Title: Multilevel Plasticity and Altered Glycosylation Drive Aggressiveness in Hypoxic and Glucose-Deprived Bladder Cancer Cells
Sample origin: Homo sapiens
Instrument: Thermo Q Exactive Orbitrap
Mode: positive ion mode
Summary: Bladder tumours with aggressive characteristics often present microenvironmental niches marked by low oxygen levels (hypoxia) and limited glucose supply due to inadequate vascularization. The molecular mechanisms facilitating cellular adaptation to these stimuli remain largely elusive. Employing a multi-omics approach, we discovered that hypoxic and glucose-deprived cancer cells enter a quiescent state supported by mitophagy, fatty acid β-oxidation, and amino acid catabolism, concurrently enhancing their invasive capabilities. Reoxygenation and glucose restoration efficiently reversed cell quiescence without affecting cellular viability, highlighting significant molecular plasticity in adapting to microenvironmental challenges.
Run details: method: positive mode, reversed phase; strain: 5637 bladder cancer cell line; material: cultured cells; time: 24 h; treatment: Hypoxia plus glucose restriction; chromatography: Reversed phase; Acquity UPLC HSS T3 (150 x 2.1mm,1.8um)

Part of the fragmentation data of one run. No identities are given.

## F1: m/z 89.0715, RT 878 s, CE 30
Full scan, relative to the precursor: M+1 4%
strong (>30%): 72.045
medium (5-30%): 89.072

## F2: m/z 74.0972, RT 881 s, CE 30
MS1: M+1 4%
strong (>30%): 74.097
medium (5-30%): 74.061

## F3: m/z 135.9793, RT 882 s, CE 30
strong (>30%): 109.011 135.977

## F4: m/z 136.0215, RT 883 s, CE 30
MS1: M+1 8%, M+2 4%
strong (>30%): 136.022
weak (<5%): 109.011

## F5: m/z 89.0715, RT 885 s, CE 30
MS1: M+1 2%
strong (>30%): 72.045
medium (5-30%): 89.072

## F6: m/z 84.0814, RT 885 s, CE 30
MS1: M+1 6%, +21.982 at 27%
strong (>30%): 55.648 57.919 58.273

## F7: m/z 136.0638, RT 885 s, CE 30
strong (>30%): 109.011 136.062

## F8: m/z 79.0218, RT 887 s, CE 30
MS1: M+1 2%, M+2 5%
strong (>30%): 63.999 79.022
medium (5-30%): 61.012 62.019
weak (<5%): 62.991

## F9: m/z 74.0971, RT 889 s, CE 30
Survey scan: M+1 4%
strong (>30%): 74.097
weak (<5%): 56.050

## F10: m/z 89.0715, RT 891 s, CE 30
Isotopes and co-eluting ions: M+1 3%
strong (>30%): 72.045
medium (5-30%): 89.072

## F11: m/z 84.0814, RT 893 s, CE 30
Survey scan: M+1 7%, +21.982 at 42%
strong (>30%): 50.216 68.023

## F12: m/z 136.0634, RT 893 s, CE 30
strong (>30%): 109.011

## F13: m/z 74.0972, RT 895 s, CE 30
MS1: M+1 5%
strong (>30%): 74.097
medium (5-30%): 74.061

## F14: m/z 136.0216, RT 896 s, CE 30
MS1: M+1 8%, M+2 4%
strong (>30%): 136.022
weak (<5%): 109.011

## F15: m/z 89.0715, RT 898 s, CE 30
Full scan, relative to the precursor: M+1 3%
strong (>30%): 72.045
medium (5-30%): 89.072

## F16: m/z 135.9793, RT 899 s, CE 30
strong (>30%): 109.011 135.982

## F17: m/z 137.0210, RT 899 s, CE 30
strong (>30%): 109.011
medium (5-30%): 65.039 110.014 135.026

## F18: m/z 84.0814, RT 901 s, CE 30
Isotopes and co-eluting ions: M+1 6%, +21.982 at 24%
strong (>30%): 53.003 60.042 71.899 84.082

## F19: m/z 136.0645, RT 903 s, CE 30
strong (>30%): 109.011

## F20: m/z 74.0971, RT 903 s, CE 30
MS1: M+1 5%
strong (>30%): 74.097
medium (5-30%): 74.061

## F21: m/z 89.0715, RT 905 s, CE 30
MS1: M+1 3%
strong (>30%): 72.045
medium (5-30%): 89.072

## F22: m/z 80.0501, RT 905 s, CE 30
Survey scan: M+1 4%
strong (>30%): 80.050
medium (5-30%): 63.999
weak (<5%): 53.039 61.011 62.015 62.019 65.002 65.994

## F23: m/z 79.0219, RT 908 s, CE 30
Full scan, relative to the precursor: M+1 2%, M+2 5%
strong (>30%): 63.999 79.022
medium (5-30%): 61.012 62.019
weak (<5%): 62.991

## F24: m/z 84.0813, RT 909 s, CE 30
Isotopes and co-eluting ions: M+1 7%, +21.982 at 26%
strong (>30%): 52.162 66.291 66.375 84.082

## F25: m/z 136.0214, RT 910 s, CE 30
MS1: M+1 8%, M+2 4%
strong (>30%): 136.022
weak (<5%): 109.011

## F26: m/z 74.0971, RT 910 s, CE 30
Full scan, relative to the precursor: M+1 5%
strong (>30%): 74.097
medium (5-30%): 74.061

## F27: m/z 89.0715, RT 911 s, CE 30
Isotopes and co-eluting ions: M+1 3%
strong (>30%): 72.045
medium (5-30%): 89.071

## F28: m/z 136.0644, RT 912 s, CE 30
strong (>30%): 109.011

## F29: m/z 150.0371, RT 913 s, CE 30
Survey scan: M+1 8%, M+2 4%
strong (>30%): 150.037
medium (5-30%): 109.011

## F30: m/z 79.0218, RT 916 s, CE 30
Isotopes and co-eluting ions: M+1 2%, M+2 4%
strong (>30%): 63.999 79.022
medium (5-30%): 61.012 62.019
weak (<5%): 62.991

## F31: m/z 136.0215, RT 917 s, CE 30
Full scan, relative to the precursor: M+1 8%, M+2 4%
strong (>30%): 136.022
weak (<5%): 109.011

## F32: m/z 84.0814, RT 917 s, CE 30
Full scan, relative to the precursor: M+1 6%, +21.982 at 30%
strong (>30%): 57.311 70.406

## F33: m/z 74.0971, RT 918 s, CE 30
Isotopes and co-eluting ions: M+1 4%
strong (>30%): 74.097
medium (5-30%): 74.061

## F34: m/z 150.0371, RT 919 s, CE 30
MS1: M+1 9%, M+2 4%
strong (>30%): 150.037
medium (5-30%): 109.011

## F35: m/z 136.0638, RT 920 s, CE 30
strong (>30%): 109.011 136.062

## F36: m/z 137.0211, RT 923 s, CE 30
strong (>30%): 109.011
medium (5-30%): 121.051

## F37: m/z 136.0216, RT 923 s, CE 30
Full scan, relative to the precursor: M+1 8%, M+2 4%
strong (>30%): 136.022
weak (<5%): 109.011

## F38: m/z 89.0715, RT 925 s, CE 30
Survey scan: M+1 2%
strong (>30%): 72.045
medium (5-30%): 89.072

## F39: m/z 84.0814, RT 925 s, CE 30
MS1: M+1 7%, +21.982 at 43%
strong (>30%): 51.970 53.890 84.082

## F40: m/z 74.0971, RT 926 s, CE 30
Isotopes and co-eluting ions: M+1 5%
strong (>30%): 74.097
medium (5-30%): 74.061

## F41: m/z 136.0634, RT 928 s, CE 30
strong (>30%): 109.011

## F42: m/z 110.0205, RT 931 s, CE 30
strong (>30%): 70.041 87.004
medium (5-30%): 57.022 61.011 68.983 74.999

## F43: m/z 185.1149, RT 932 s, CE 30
strong (>30%): 84.960
medium (5-30%): 114.957 116.972 125.987 143.997
weak (<5%): 98.962 115.965 165.076

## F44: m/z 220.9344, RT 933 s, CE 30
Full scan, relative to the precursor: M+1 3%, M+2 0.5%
strong (>30%): 90.977
medium (5-30%): 165.076
weak (<5%): 53.203 72.422 72.522 90.246 91.135 95.956 109.360 132.540 202.624

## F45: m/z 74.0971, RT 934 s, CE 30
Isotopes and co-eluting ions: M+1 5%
strong (>30%): 74.097
medium (5-30%): 74.061

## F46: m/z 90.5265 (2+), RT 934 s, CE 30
strong (>30%): 56.966
medium (5-30%): 58.505 67.511 72.082 79.019
weak (<5%): 73.049 103.886 151.626 152.793 165.075

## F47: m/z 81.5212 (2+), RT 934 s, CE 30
strong (>30%): 56.966 65.994
medium (5-30%): 63.007 63.822 66.179 73.038 95.838 97.995 129.860 132.032 133.165 141.225

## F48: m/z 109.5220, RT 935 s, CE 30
strong (>30%): 87.005
medium (5-30%): 74.998 77.999
weak (<5%): 65.993 71.941 72.938 86.007 96.010

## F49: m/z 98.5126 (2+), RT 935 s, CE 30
strong (>30%): 56.966 87.005 112.967 113.964
medium (5-30%): 71.941 72.938 74.998 77.501 77.999 86.506 131.974
weak (<5%): 65.993 87.506 108.959 165.075

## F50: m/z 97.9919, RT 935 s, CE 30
strong (>30%): 56.966 87.005
medium (5-30%): 71.941 72.938 74.998 78.000
weak (<5%): 56.943 65.993

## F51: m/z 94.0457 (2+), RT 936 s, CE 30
strong (>30%): 71.030
medium (5-30%): 59.522 62.025 71.530 80.035 82.015
weak (<5%): 50.517 58.999 72.029 82.538 100.025

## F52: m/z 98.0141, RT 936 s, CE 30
strong (>30%): 56.966 87.005
medium (5-30%): 71.941 72.938 74.998 78.000
weak (<5%): 65.993 84.004 86.007 96.010

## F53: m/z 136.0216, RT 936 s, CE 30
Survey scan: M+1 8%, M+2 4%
strong (>30%): 136.022
weak (<5%): 109.011

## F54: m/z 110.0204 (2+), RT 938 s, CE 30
strong (>30%): 87.005 113.964
medium (5-30%): 72.938 77.999 86.506 87.506 112.967 131.974
weak (<5%): 71.941 74.998 77.501 96.010 98.513

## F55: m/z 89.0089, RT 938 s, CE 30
strong (>30%): 72.045
weak (<5%): 72.938 87.005

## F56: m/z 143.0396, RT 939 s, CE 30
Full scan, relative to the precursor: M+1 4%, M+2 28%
strong (>30%): 60.987 102.014 120.024
medium (5-30%): 78.998 79.019 84.960
weak (<5%): 97.008

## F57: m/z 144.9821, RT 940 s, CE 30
strong (>30%): 62.930 103.956 121.966 122.019
medium (5-30%): 60.987 78.998 84.960 104.009
weak (<5%): 120.024 121.008 131.962

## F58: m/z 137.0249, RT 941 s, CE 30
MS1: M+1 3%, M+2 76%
strong (>30%): 137.025
medium (5-30%): 109.011
weak (<5%): 81.071 91.055 93.071

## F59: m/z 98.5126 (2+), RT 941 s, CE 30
strong (>30%): 87.005 113.964
medium (5-30%): 56.966 71.941 72.938 74.998 77.999 81.071 86.506 108.959 112.967 131.974
weak (<5%): 87.507 96.010 165.073

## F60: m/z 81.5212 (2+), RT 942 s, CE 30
strong (>30%): 56.966 63.007 65.994
medium (5-30%): 53.162 72.768 79.055 86.452 111.173

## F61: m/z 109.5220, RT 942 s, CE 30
strong (>30%): 87.005
medium (5-30%): 72.938 77.999
weak (<5%): 74.998 86.007 96.010

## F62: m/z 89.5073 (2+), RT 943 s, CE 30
strong (>30%): 72.045
medium (5-30%): 72.082 113.964
weak (<5%): 56.966 72.938 73.049 87.005

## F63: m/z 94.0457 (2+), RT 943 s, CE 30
strong (>30%): 71.030
medium (5-30%): 59.522 62.025 71.531 80.035 82.015
weak (<5%): 50.517 58.999 62.525 72.029 82.538 100.025
